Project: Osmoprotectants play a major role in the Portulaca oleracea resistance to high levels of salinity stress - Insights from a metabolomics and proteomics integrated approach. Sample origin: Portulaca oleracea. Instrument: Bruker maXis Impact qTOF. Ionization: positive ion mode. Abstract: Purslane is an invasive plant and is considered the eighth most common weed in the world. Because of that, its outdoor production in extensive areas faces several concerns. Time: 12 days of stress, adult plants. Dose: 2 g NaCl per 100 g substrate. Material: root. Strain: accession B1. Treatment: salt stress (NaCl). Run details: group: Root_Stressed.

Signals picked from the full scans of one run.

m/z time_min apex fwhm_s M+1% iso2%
1073.708 7.03 8.2e2 4 - -
855.622 7.04 1.2e3 24 - -
642.804 7.04 7.4e2 7 - -
817.261 7.04 7.3e2 13 - -
926.166 7.05 9.6e2 4 - -
430.911 7.05 8.8e2 12 - -
894.650 7.05 8.4e2 16 - -
952.693 7.06 9.9e2 14 - -
836.609 7.06 9.3e2 23 - -
345.140 7.06 8.6e2 5 - -
991.055 7.06 7.0e2 5 - -
664.464 7.07 1.1e3 16 - -
816.927 7.07 1.0e3 12 - -
832.238 7.08 9.4e2 11 - -
344.228 7.09 1.2e3 96 - -
955.184 7.09 7.2e2 12 - -
324.152 7.10 8.4e2 27 - -
1052.776 7.11 9.2e2 9 - -
367.115 7.12 7.5e2 4 - -
388.255 7.13 1.2e3 31 - -
816.596 7.13 7.7e2 4 - -
778.232 7.14 1.1e3 31 - -
838.599 7.14 9.4e2 26 - -
933.012 7.14 8.8e2 11 - -
954.685 7.14 8.8e2 5 - -
797.914 7.14 7.8e2 10 - -
926.163 7.15 1.2e3 4 - -
594.602 7.15 1.0e3 7 - -
1029.743 7.15 9.4e2 5 - -
984.705 7.15 8.8e2 5 - -
810.081 7.15 7.3e2 7 - -
699.548 7.16 9.5e2 12 - -
777.897 7.18 9.0e2 14 - -
406.330 7.18 7.9e2 12 - -
315.154 7.18 7.9e2 3 - -
306.895 7.18 7.1e2 3 - -
758.555 7.19 1.1e3 3 - -
681.831 7.19 9.7e2 11 - -
991.054 7.19 9.6e2 6 - -
971.706 7.19 7.0e2 10 - -
739.205 7.20 1.1e3 7 - -
345.135 7.20 1.0e3 7 - -
438.380 7.20 8.6e2 21 - -
642.802 7.21 1.1e3 7 - -
952.358 7.21 1.0e3 9 - -
354.285 7.23 9.6e2 30 - -
874.640 7.24 8.2e2 3 - -
781.059 7.24 9.6e2 15 - -
719.856 7.25 1.2e3 7 - -
526.431 7.25 1.0e3 7 - -
471.797 7.25 7.1e2 4 - -
739.872 7.26 9.5e2 15 - -
797.245 7.28 8.7e2 23 - -
700.843 7.28 1.0e3 23 - -
306.895 7.28 8.9e2 4 - -
336.929 7.29 9.3e2 6 - -
913.664 7.29 8.0e2 6 - -
855.956 7.29 7.9e2 2 - -
397.272 7.29 7.5e2 10 - -
424.896 7.30 1.4e3 152 - -
300.930 7.30 1.1e3 8 - -
896.640 7.31 1.1e3 14 - -
1521.972 7.32 8.6e2 10 - -
758.552 7.32 8.2e2 13 - -
954.684 7.33 9.6e2 14 - -
810.079 7.33 8.8e2 21 - -
817.262 7.33 7.2e2 4 - -
894.315 7.33 8.8e2 25 - -
913.996 7.34 8.0e2 7 - -
438.380 7.34 7.9e2 5 - -
1012.725 7.34 7.3e2 11 - -
722.515 7.35 7.7e2 13 - -
739.202 7.35 7.2e2 11 - -
809.578 7.36 9.1e2 39 - -
820.353 7.36 8.7e2 5 - -
839.101 7.36 8.1e2 8 - -
835.940 7.36 7.2e2 4 - -
473.829 7.37 1.2e3 73 - -
489.807 7.37 8.4e2 7 - -
440.870 7.37 8.1e2 3 - -
926.163 7.37 7.9e2 9 - -
778.230 7.37 7.8e2 2 - -
952.360 7.37 7.6e2 4 - -
867.620 7.38 1.1e3 52 - -
495.833 7.38 7.8e2 8 - -
1071.274 7.38 7.2e2 3 - -
739.872 7.39 8.8e2 5 - -
345.138 7.39 8.7e2 3 - -
699.548 7.39 8.5e2 4 - -
752.038 7.39 7.3e2 6 - -
1013.227 7.40 8.6e2 10 - -
368.426 7.40 7.7e2 4 - -
983.703 7.40 7.2e2 6 - -
526.430 7.40 7.2e2 5 - -
353.266 7.41 1.2e3 11 - -
758.884 7.41 1.1e3 65 - -
855.289 7.41 8.3e2 7 - -
422.303 7.41 8.0e2 6 - -
300.895 7.42 1.4e3 35 - -
415.273 7.42 8.3e2 4 - -
377.327 7.42 7.6e2 5 - -
430.914 7.43 1.1e3 10 - -
855.955 7.43 1.0e3 3 - -
662.148 7.43 7.9e2 12 - -
913.997 7.43 7.7e2 3 - -
681.493 7.44 1.0e3 30 - -
836.609 7.44 8.5e2 8 - -
406.329 7.44 7.9e2 11 - -
313.275 7.44 7.8e2 3 - -
433.332 7.45 8.4e2 10 - -
455.312 7.45 7.8e2 6 - -
751.538 7.45 7.8e2 8 - -
324.153 7.46 1.0e3 42 - -
306.893 7.46 9.2e2 17 - -
327.078 7.46 7.4e2 6 - -
699.547 7.47 1.0e3 23 - -
1041.741 7.47 8.5e2 5 - -
388.255 7.48 1.1e3 49 - -
893.982 7.48 9.0e2 5 - -
720.524 7.48 8.6e2 12 - -
549.407 7.48 8.6e2 6 - -
345.134 7.48 8.0e2 6 - -
1049.427 7.48 7.2e2 5 - -
874.969 7.48 8.5e2 13 - -
817.260 7.48 8.2e2 13 - -
367.113 7.48 7.4e2 19 - -
438.378 7.49 1.1e3 3 - -
777.897 7.50 9.6e2 6 - -
701.176 7.50 8.6e2 3 - -
468.390 7.50 8.3e2 9 - -
360.323 7.51 8.5e2 23 - -
691.640 7.51 8.1e2 11 - -
954.684 7.53 9.1e2 17 - -
832.240 7.53 8.6e2 4 - -
739.538 7.53 9.2e2 11 - -
378.900 7.54 1.1e3 39 - -
839.100 7.54 1.0e3 19 - -
371.228 7.54 8.6e2 7 - -
1013.227 7.54 7.3e2 6 - -
797.914 7.55 9.2e2 5 - -
438.380 7.55 9.1e2 6 - -
664.466 7.56 9.4e2 11 - -
833.239 7.56 7.6e2 3 - -
983.704 7.57 9.5e2 22 - -
479.493 7.57 9.0e2 14 - -
719.856 7.58 9.9e2 13 102 -
722.517 7.58 8.6e2 3 - -
925.661 7.58 7.7e2 11 - -
914.000 7.58 7.6e2 4 - -
668.655 7.58 1.3e3 13 - -
913.664 7.58 1.0e3 29 - -
816.593 7.58 9.1e2 7 - -
690.636 7.59 9.7e2 14 - -
498.898 7.59 8.1e2 2 - -
461.363 7.60 1.2e3 57 - -
984.202 7.60 9.4e2 4 - -
458.263 7.60 9.3e2 12 - -
1012.727 7.60 9.0e2 7 - -
781.058 7.60 7.2e2 8 - -
739.871 7.61 1.1e3 8 - -
700.844 7.61 8.6e2 10 - -
483.348 7.61 7.2e2 4 - -
368.426 7.61 7.1e2 3 - -
836.611 7.62 8.8e2 11 - -
495.833 7.62 8.2e2 5 - -
654.333 7.62 8.0e2 11 - -
684.204 7.62 7.6e2 7 - -
425.377 7.63 9.9e2 11 - -
468.391 7.63 9.6e2 3 - -
531.853 7.63 8.1e2 2 - -
669.658 7.63 8.2e2 6 - -
433.331 7.63 7.5e2 10 - -
706.611 7.64 9.6e2 13 - -
894.650 7.64 9.1e2 4 - -
926.163 7.64 8.0e2 23 - -
777.898 7.64 8.0e2 6 - -
700.508 7.64 7.8e2 2 - -
315.156 7.65 1.1e3 12 - -
897.142 7.65 9.8e2 34 - -
371.225 7.65 8.7e2 3 - -
642.803 7.66 8.4e2 7 - -
1071.263 7.66 7.4e2 3 - -
778.233 7.67 9.3e2 32 - -
663.516 7.67 7.5e2 5 - -
300.930 7.67 7.0e2 5 - -
368.883 7.68 7.1e2 5 - -
345.137 7.68 8.6e2 8 - -
832.239 7.69 9.1e2 3 - -
430.913 7.70 1.1e3 13 - -
1129.309 7.70 7.4e2 4 - -
955.186 7.70 7.4e2 8 - -
720.523 7.70 7.2e2 4 - -
835.940 7.71 1.0e3 7 - -
397.273 7.72 8.6e2 4 - -
379.015 7.73 9.6e2 2 - -
933.011 7.73 7.5e2 11 - -
339.346 7.73 1.3e3 63 - -
353.267 7.73 1.1e3 22 - -
894.314 7.73 9.0e2 6 - -
511.472 7.74 1.3e3 15 - -
